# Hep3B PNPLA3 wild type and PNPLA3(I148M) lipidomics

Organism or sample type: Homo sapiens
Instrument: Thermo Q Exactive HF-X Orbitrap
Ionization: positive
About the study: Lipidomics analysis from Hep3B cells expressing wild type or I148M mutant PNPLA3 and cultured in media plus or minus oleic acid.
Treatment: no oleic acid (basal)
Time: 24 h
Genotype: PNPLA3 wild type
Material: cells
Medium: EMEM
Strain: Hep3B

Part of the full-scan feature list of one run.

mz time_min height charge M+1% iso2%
857.756 21.30 3.3e7 1 56 16
666.619 21.32 2.4e7 1 53 17
1263.172 21.32 1.5e7 1 86 47
369.351 21.33 2.3e8 1 30 4
1211.140 21.33 2.6e7 1 97 50
1807.694 21.33 1.3e7 1 138 107
944.864 21.34 5.8e7 1 74 29
983.878 21.34 1.8e7 - - -
982.879 21.34 1.8e7 - - -
692.634 21.34 1.3e7 1 54 16
866.817 21.36 9.0e7 1 62 20
918.848 21.38 3.0e8 1 66 23
956.864 21.38 2.6e7 1 72 -
923.804 21.38 1.4e7 1 62 20
718.649 21.38 1.0e7 1 55 14
892.833 21.43 4.3e8 1 63 21
897.788 21.43 2.3e7 1 65 23
948.858 21.43 9.9e6 1 57 24
1008.895 21.45 1.2e7 1 72 -
866.817 21.48 2.2e8 1 58 19
871.772 21.48 1.2e7 1 57 20
1291.203 21.49 1.0e7 1 103 52
744.665 21.53 1.5e8 1 57 16
369.351 21.53 1.5e8 1 29 4
984.892 21.53 2.1e7 1 84 40
1381.250 21.53 1.1e7 1 111 59
958.879 21.54 2.9e8 1 69 25
1471.296 21.54 2.4e7 1 116 67
963.835 21.54 8.2e6 1 75 31
1659.494 21.55 8.7e6 1 115 80
659.597 21.57 8.3e6 1 48 -
932.864 21.58 8.3e8 1 66 23
937.819 21.58 2.6e7 1 66 24
1847.695 21.58 1.6e7 1 114 81
988.889 21.58 1.2e7 1 76 26
633.581 21.61 2.1e7 1 52 12
1821.679 21.61 2.0e7 1 127 91
906.848 21.64 1.1e9 1 63 21
1795.663 21.64 3.3e7 1 120 77
911.803 21.64 3.3e7 1 67 21
605.550 21.64 1.9e7 1 47 -
962.873 21.64 1.5e7 1 65 26
927.776 21.64 8.0e6 1 64 33
577.519 21.66 9.0e6 1 43 -
1769.647 21.67 2.5e7 1 123 79
686.627 21.67 9.1e6 - - -
579.534 21.69 3.8e7 1 41 8
607.566 21.69 2.7e7 1 42 11
885.788 21.69 2.3e7 1 70 20
1743.632 21.69 2.2e7 1 122 70
936.858 21.69 1.2e7 1 68 24
880.833 21.70 9.0e8 1 62 20
1538.476 21.72 9.2e6 1 100 -
1333.322 21.73 1.5e8 1 98 48
972.895 21.73 1.5e7 1 67 27
1990.969 21.73 1.0e7 1 133 89
675.678 21.74 8.2e7 1 52 12
1983.925 21.74 2.3e7 1 138 87
1332.316 21.74 1.7e7 - - -
1026.995 21.74 1.5e7 1 63 27
369.351 21.76 1.1e9 1 30 4
1326.278 21.76 2.1e8 1 94 47
1325.272 21.76 1.6e7 - - -
243.211 21.76 1.2e7 1 22 -
257.226 21.76 1.1e7 1 22 -
287.273 21.76 8.2e6 1 25 -
215.179 21.76 8.0e6 1 14 -
668.634 21.78 1.3e8 1 49 13
1976.881 21.78 3.2e7 1 141 103
1019.952 21.78 1.8e7 1 74 38
1319.235 21.79 2.2e8 1 104 53
946.880 21.79 3.6e7 1 74 25
1969.836 21.79 3.4e7 1 151 105
694.650 21.82 8.0e6 1 57 17
920.864 21.84 5.6e7 1 63 22
1943.821 21.84 8.2e6 1 146 110
1293.219 21.85 3.8e7 1 102 51
1917.805 21.85 1.3e7 1 147 104
720.665 21.85 8.4e6 1 55 15
383.367 21.88 2.1e7 1 30 5
1267.203 21.89 1.7e8 1 96 48
1891.789 21.89 9.6e7 1 145 104
642.618 21.89 3.1e7 1 49 11
1250.177 21.89 2.3e7 1 90 37
1307.235 21.89 1.2e7 1 112 50
746.682 21.91 5.7e7 1 55 16
894.848 21.91 2.2e7 1 62 20
1371.266 21.91 1.0e7 1 109 56
986.911 21.94 2.2e8 1 71 28
991.865 21.94 8.6e6 1 63 19
687.629 21.96 8.0e6 1 46 -
960.896 21.97 6.0e8 1 66 25
965.851 21.97 2.4e7 1 67 22
1016.920 21.97 1.0e7 1 66 23
661.613 22.00 9.8e6 1 48 10
682.654 22.00 8.2e6 1 34 10
934.880 22.01 3.6e8 1 66 22
1012.925 22.01 1.1e7 1 78 -
772.696 22.03 1.7e7 1 61 19
939.835 22.06 1.5e7 1 67 25
798.712 22.07 8.2e6 1 66 23
908.864 22.10 2.0e8 1 65 21
1000.927 22.12 2.8e7 1 72 27
913.820 22.12 1.0e7 1 66 19
974.911 22.16 7.3e7 1 69 26
948.896 22.19 4.1e7 - - -
369.352 22.27 1.4e8 1 30 5
1375.298 22.27 6.0e7 1 108 56
696.665 22.27 2.8e7 1 55 13
949.899 22.27 2.7e7 1 35 9
1014.942 22.31 1.0e8 1 76 29
922.880 22.31 2.1e7 1 61 24
988.927 22.34 2.7e8 1 70 26
993.882 22.34 1.4e7 1 72 26
774.712 22.39 8.9e6 1 73 19
369.351 22.40 1.7e8 1 30 4
1323.266 22.42 5.9e7 1 102 49
1975.882 22.42 1.7e7 1 158 -
670.650 22.42 9.4e6 1 48 14
962.911 22.48 3.7e8 1 70 24
967.867 22.48 1.9e7 1 72 23
1018.936 22.48 8.8e6 1 71 31
936.896 22.54 2.0e8 1 65 23
941.851 22.54 1.2e7 1 63 23
876.801 22.54 1.1e7 1 54 -
902.817 22.54 8.5e6 1 60 -
1002.943 22.66 1.6e7 1 74 -
976.927 22.70 3.8e7 1 70 24
1042.975 22.70 8.1e6 1 79 32
920.901 22.73 9.6e6 1 72 23
950.911 22.76 2.0e7 1 66 23
369.352 22.80 3.8e7 1 31 5
1431.360 22.80 1.8e7 1 109 60
724.697 22.80 9.1e6 1 57 16
1016.958 22.87 5.3e7 1 74 30
995.898 22.92 9.7e6 1 76 25
990.943 22.93 1.4e8 1 72 26
369.352 22.98 1.2e7 1 29 4
964.927 23.01 9.5e7 1 68 24
1487.423 23.37 3.3e7 1 115 65
369.352 23.38 5.3e7 1 31 4
752.728 23.38 1.6e7 1 55 14
1018.974 23.44 1.4e7 1 70 27
992.958 23.55 1.5e7 1 73 27
369.352 24.06 1.3e7 1 32 4
369.352 24.39 9.4e6 1 29 4
